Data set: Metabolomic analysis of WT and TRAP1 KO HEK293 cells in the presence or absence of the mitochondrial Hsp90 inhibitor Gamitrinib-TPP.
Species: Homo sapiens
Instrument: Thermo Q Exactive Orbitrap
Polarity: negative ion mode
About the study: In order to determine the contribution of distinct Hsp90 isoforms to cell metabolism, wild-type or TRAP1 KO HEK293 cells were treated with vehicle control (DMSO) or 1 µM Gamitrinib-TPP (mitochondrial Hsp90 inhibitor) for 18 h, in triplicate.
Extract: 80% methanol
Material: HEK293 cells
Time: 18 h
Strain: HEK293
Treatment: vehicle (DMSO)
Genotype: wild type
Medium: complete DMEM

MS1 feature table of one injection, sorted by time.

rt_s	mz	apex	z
569	344.958	4.9e4	-
569	368.977	4.2e4	-
569	274.037	4.0e4	-
569	98.967	3.7e4	-
570	116.973	2.7e5	-
570	157.026	1.6e5	-
570	336.899	3.5e4	-
570	545.015	3.1e4	-
572	238.093	2.7e5	-
572	180.088	2.6e5	-
572	102.056	1.2e5	-
572	447.035	8.2e4	-
572	168.078	6.8e4	-
572	285.046	5.4e4	-
573	194.906	1.4e5	-
573	262.955	8.5e4	-
573	463.012	7.5e4	-
573	142.996	5.7e4	-
573	220.945	4.7e4	-
574	235.954	2.7e5	-
574	210.932	2.3e5	-
574	174.955	1.9e5	-
574	244.067	1.7e5	-
574	181.010	1.6e5	-
574	173.093	1.2e5	-
574	241.093	1.1e5	-
574	286.912	9.1e4	-
574	145.062	8.4e4	-
574	173.057	7.7e4	-
574	313.931	7.7e4	-
574	214.049	6.8e4	-
574	234.976	5.5e4	-
574	288.909	5.1e4	-
574	236.953	2.8e4	-
574	340.924	2.5e4	-
576	99.006	2.7e5	-
576	204.971	1.1e5	-
576	218.963	4.1e4	-
576	246.110	3.7e4	-
577	173.958	3.0e5	-
577	232.925	2.3e5	-
577	154.947	2.3e5	-
577	365.032	1.2e5	-
577	328.984	1.1e5	-
577	286.974	7.4e4	-
577	178.072	5.0e4	-
577	336.964	4.5e4	-
577	233.924	4.2e4	-
577	205.083	4.1e4	-
577	302.948	3.6e4	-
577	234.922	2.9e4	-
578	246.981	2.1e5	-
578	135.045	1.2e5	-
578	292.946	5.3e4	-
578	310.902	3.6e4	-
578	314.982	2.8e4	-
580	152.996	3.2e4	-
581	222.135	1.2e5	-
581	282.120	4.2e4	-
582	206.067	4.9e4	-
582	492.991	3.0e4	-
584	248.973	3.5e4	-
584	174.041	2.6e4	-
585	278.987	4.5e4	-
585	141.061	3.0e4	-
586	187.098	3.2e5	-
586	141.012	8.5e4	-
586	469.030	7.1e4	-
586	410.987	6.8e4	-
586	280.978	4.4e4	-
586	232.094	3.4e4	-
586	442.993	2.9e4	-
588	181.029	3.0e5	-
588	387.026	2.2e5	1
588	299.006	1.9e5	-
588	383.115	1.4e5	-
588	345.016	1.4e5	-
588	175.072	1.3e5	-
588	171.027	9.7e4	-
588	360.990	6.2e4	-
588	306.027	5.8e4	-
588	427.019	4.9e4	-
588	426.961	3.5e4	-
589	263.013	1.9e5	-
589	381.009	1.0e5	-
589	141.025	3.6e4	-
589	261.047	3.6e4	-
589	419.058	3.5e4	-
589	485.003	3.1e4	-
589	369.099	2.8e4	-
589	88.988	2.7e4	-
590	238.994	1.2e5	-
590	252.066	7.4e4	-
590	198.976	5.8e4	-
590	352.105	4.9e4	-
590	282.958	2.7e4	-
591	116.072	4.5e5	-
591	132.030	2.0e5	-
591	246.042	1.3e5	-
591	135.031	5.4e4	-
591	328.045	3.9e4	-
591	403.071	3.9e4	-
591	291.008	3.7e4	-
591	215.016	3.7e4	-
591	359.036	3.2e4	-
591	196.029	3.1e4	-
591	179.071	2.7e4	-
591	410.048	2.6e4	-
593	344.102	4.2e5	1
593	215.022	1.5e5	-
593	320.997	1.4e5	-
593	201.038	1.3e5	-
593	179.064	1.1e5	-
593	219.034	8.6e4	-
593	337.055	7.4e4	-
593	403.000	7.2e4	-
593	235.020	4.8e4	-
593	190.015	4.3e4	-
593	343.050	3.2e4	-
593	133.992	3.0e4	-
594	285.083	2.1e5	-
594	403.083	1.3e5	-
594	215.041	8.6e4	-
594	209.004	5.9e4	-
594	260.975	3.6e4	-
594	449.109	3.1e4	-
594	217.041	3.0e4	-
594	185.155	2.7e4	-
594	253.031	2.5e4	-
595	153.017	1.8e5	-
595	215.044	1.5e5	-
595	116.929	1.4e5	-
595	89.027	7.3e4	-
595	321.068	5.4e4	-
595	119.039	5.3e4	-
595	258.982	5.1e4	-
595	188.101	4.1e4	-
595	243.049	3.8e4	-
595	89.003	3.4e4	-
595	443.010	3.1e4	-
595	385.975	3.0e4	-
595	215.051	2.9e4	-
595	217.108	2.8e4	-
595	425.053	2.8e4	-
595	299.098	2.6e4	-
595	113.028	2.6e4	-
597	321.080	3.9e5	-
597	261.059	3.1e5	1
597	143.021	1.1e5	-
597	141.012	8.8e4	-
597	211.040	8.4e4	-
597	224.023	7.2e4	-
597	178.973	6.8e4	-
597	343.062	6.2e4	-
597	182.046	2.9e4	-
598	222.044	1.5e5	-
598	307.084	6.0e4	-
598	119.031	5.2e4	-
598	265.148	2.9e4	-
598	154.995	2.8e4	-
599	179.048	1.3e5	-
599	277.033	1.0e5	-
599	217.019	4.5e4	-
599	401.076	3.4e4	-
599	148.015	3.0e4	-
599	417.188	3.0e4	-
600	308.099	1.7e5	-
600	398.053	4.9e4	-
600	179.120	3.9e4	-
600	115.023	3.6e4	-
600	215.117	3.6e4	-
602	116.072	4.4e5	-
602	376.071	2.0e5	-
602	217.036	2.0e5	-
602	135.045	1.4e5	-
602	212.055	1.3e5	-
602	316.050	9.2e4	-
602	83.014	7.2e4	-
602	402.108	6.6e4	-
602	458.075	6.5e4	-
602	392.046	5.6e4	-
602	72.017	5.4e4	-
602	244.056	5.2e4	-
602	139.985	4.2e4	-
602	163.050	4.1e4	-
602	332.024	4.0e4	-
602	370.054	4.0e4	-
602	268.068	3.7e4	-
602	104.035	2.8e4	-
603	85.030	4.3e5	-
603	120.038	3.3e5	-
603	273.121	6.4e4	-
603	408.162	5.4e4	-
603	190.072	5.1e4	-
603	354.077	5.1e4	-
603	283.103	4.9e4	-
603	436.081	4.0e4	-
603	529.122	3.4e4	-
603	161.036	2.9e4	-
604	125.024	2.8e5	-
604	211.084	1.4e5	-
604	179.064	1.3e5	-
604	161.057	1.3e5	-
604	447.120	1.2e5	-
604	234.047	1.0e5	-
604	250.021	8.0e4	-
604	95.976	5.7e4	-
604	288.051	5.4e4	-
604	119.031	4.8e4	-
604	392.129	4.2e4	-
604	202.083	4.0e4	-
604	239.023	4.0e4	-
604	93.009	3.6e4	-
604	267.072	3.2e4	-
605	463.094	2.1e5	1
605	95.014	1.8e5	-
605	228.039	1.5e5	-
605	349.162	9.3e4	-
605	305.096	8.0e4	-
605	387.099	6.9e4	-
605	220.082	5.1e4	-
605	272.074	4.5e4	-
605	485.159	4.4e4	-
605	171.041	4.4e4	-
605	311.169	3.9e4	-
605	221.012	3.6e4	-
605	458.147	3.5e4	-
605	140.995	3.5e4	-
605	152.002	3.0e4	-
605	155.021	2.8e4	-
605	173.046	2.6e4	-
606	225.062	4.5e5	-
606	162.041	1.3e5	-
606	269.088	8.8e4	-
606	97.030	7.6e4	-
606	341.072	6.5e4	-
606	159.041	4.8e4	-
606	203.104	4.6e4	-
606	260.981	3.9e4	-
606	341.120	3.7e4	-
606	232.094	3.5e4	-
606	81.035	3.3e4	-
608	436.165	4.2e5	1
608	188.021	3.0e5	-
608	365.117	2.5e5	1
608	361.007	2.4e5	-
608	114.028	2.0e5	-
608	141.030	1.8e5	-
608	299.088	1.7e5	-
608	392.201	9.8e4	-
608	589.219	9.7e4	-
608	190.018	9.5e4	-
608	518.168	8.9e4	-
608	304.028	8.5e4	-
608	462.097	6.7e4	-
608	198.050	6.5e4	-
608	216.013	4.6e4	-
608	139.999	3.7e4	-
608	209.067	3.1e4	-
609	152.044	1.5e5	-
609	342.120	1.4e5	1
609	452.139	7.1e4	-
609	545.253	6.5e4	-
609	179.045	5.7e4	-
609	360.011	5.7e4	-
609	381.091	5.5e4	-
609	245.114	5.4e4	-
609	168.030	4.2e4	-
609	284.110	4.0e4	-
610	315.093	4.1e5	1
610	131.046	3.7e5	-
610	118.046	2.5e5	-
610	162.049	2.3e5	-
610	311.110	2.0e5	-
610	290.088	1.8e5	-
610	282.034	1.4e5	-
610	124.004	1.0e5	-
610	546.172	9.7e4	-
610	322.083	8.2e4	-
610	131.059	8.1e4	-
610	548.172	6.5e4	-
610	567.236	6.0e4	-
610	133.014	5.0e4	-
610	179.014	4.0e4	-
610	341.150	3.9e4	-
610	159.030	3.8e4	-
610	145.087	3.7e4	-
610	149.061	3.5e4	-
610	182.046	2.8e4	-
610	324.083	2.7e4	-
611	316.117	3.3e5	-
611	261.132	2.1e5	-
611	102.028	1.4e5	-
611	312.130	8.8e4	-
611	205.052	7.5e4	-
611	118.044	6.6e4	-
611	387.165	6.5e4	-
611	698.312	5.4e4	-
611	217.108	3.3e4	-
611	169.051	3.1e4	-
611	156.041	2.9e4	-
612	89.022	8.1e4	-
612	222.062	6.8e4	-
612	142.026	5.1e4	-
614	547.169	3.2e5	-
614	112.052	1.9e5	-
614	577.207	8.8e4	-
614	121.039	7.4e4	-
614	166.039	6.4e4	-
614	440.127	5.6e4	-
614	676.330	5.0e4	-
615	287.052	4.4e5	-
615	424.154	2.9e5	1
615	323.079	2.1e5	-
615	144.038	1.6e5	-
615	118.084	1.6e5	-
615	118.045	1.3e5	-
615	305.104	1.2e5	-
615	249.120	1.2e5	-
615	99.045	9.5e4	-
615	203.029	8.2e4	-
615	118.041	7.3e4	-
615	221.025	7.2e4	-
615	132.038	6.4e4	-
615	391.021	6.4e4	-
615	506.156	6.1e4	-
615	226.065	4.9e4	-
615	858.945	4.5e4	-
615	385.975	4.0e4	-
615	329.061	4.0e4	-
615	555.226	3.8e4	-
616	154.087	1.6e5	-
616	74.530	1.1e5	-
616	221.067	8.9e4	-
616	460.166	5.3e4	-
616	169.026	5.0e4	-
616	178.072	4.8e4	-
616	272.099	3.9e4	-
616	446.136	3.4e4	-
616	380.190	3.2e4	-
617	307.114	3.5e5	1
617	268.104	2.8e5	-
617	298.128	2.3e5	-
617	287.077	1.3e5	-
617	202.083	9.6e4	-
617	89.027	7.4e4	-
617	293.084	7.3e4	-
617	214.039	6.6e4	-
617	297.981	6.1e4	-
617	565.196	5.9e4	-
617	144.041	4.4e4	-
617	115.023	3.6e4	-
618	136.991	2.1e5	-
618	353.106	2.1e5	-
618	412.143	1.8e5	-
618	137.036	1.6e5	-
618	301.122	1.1e5	-
618	435.108	6.2e4	-
618	288.056	5.7e4	-
618	428.116	4.2e4	-
618	209.054	4.1e4	-
618	88.038	3.9e4	-
619	295.102	4.2e5	1
619	118.048	2.9e5	-
619	170.997	1.8e5	-
619	118.057	1.8e5	-
619	276.040	8.9e4	-
619	118.059	8.5e4	-
619	275.065	7.4e4	-
619	202.072	5.3e4	-
619	400.131	5.1e4	-
619	162.077	4.5e4	-
619	239.040	3.7e4	-
619	202.033	3.0e4	-
621	176.010	2.5e5	-
621	341.094	2.3e5	1
621	216.028	1.4e5	-
621	170.043	1.4e5	-
621	178.007	8.8e4	-
621	212.021	8.1e4	-
621	186.038	6.6e4	-
621	494.146	5.3e4	-
621	118.062	4.5e4	-
621	319.100	3.9e4	-
621	386.083	3.2e4	-
622	331.113	1.1e5	-
622	364.060	7.5e4	-
622	191.067	6.4e4	-
622	423.097	6.0e4	-
622	377.105	5.6e4	-
622	260.063	5.4e4	-
622	136.052	5.4e4	-
622	154.051	5.2e4	-
622	238.010	5.1e4	-
622	281.073	4.6e4	-
622	376.091	4.3e4	-
622	165.031	3.6e4	-
622	110.072	3.5e4	-
622	154.113	3.3e4	-
623	236.065	2.7e5	1
